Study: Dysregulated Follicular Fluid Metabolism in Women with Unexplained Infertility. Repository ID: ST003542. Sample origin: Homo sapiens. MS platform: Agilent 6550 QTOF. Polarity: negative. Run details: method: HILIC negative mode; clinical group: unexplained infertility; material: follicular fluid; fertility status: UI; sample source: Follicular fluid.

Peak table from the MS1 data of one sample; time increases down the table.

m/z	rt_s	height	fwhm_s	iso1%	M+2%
740.8468	49	1.1e4	17	-	-
145.0974	49	8.4e3	17	-	-
793.3606	49	7.1e3	17	-	-
131.0822	49	6.8e3	20	-	-
725.3734	49	5.6e3	17	-	-
951.8310	49	5.1e3	17	-	-
213.0845	49	5.0e3	17	-	-
959.8169	49	4.6e3	17	-	-
891.8294	49	3.7e3	17	-	-
937.3219	49	3.5e3	17	-	-
602.9127	49	2.3e3	17	-	-
316.9486	56	4.6e5	20	5	2
248.9609	56	4.3e5	20	4	1
384.9363	56	3.4e5	20	6	2
112.9855	56	3.3e5	24	2	2
452.9239	56	3.0e5	20	6	2
520.9115	56	2.7e5	20	7	3
180.9728	56	9.6e4	20	3	-
826.8538	56	3.3e4	20	-	-
604.8716	56	1.8e4	20	-	-
536.8839	56	1.6e4	20	-	-
690.8784	56	1.5e4	20	-	-
672.8587	56	1.4e4	20	11	-
468.8963	56	1.3e4	20	-	-
936.8218	56	1.2e4	17	-	-
895.3428	56	1.1e4	17	-	-
861.3488	56	1.1e4	17	103	-
834.8407	56	9.9e3	17	-	-
808.8331	56	9.5e3	20	18	-
868.8337	56	9.3e3	17	-	-
827.3557	56	9.2e3	17	-	-
400.9089	56	8.1e3	20	-	-
800.8462	56	7.9e3	17	-	-
876.8213	56	7.8e3	17	-	-
944.8096	56	7.3e3	17	-	-
766.8518	56	5.9e3	17	-	-
332.9211	56	5.6e3	20	-	-
974.1584	56	4.6e3	21	-	-
835.3420	56	2.9e3	17	-	-
264.9342	56	2.0e3	17	-	-
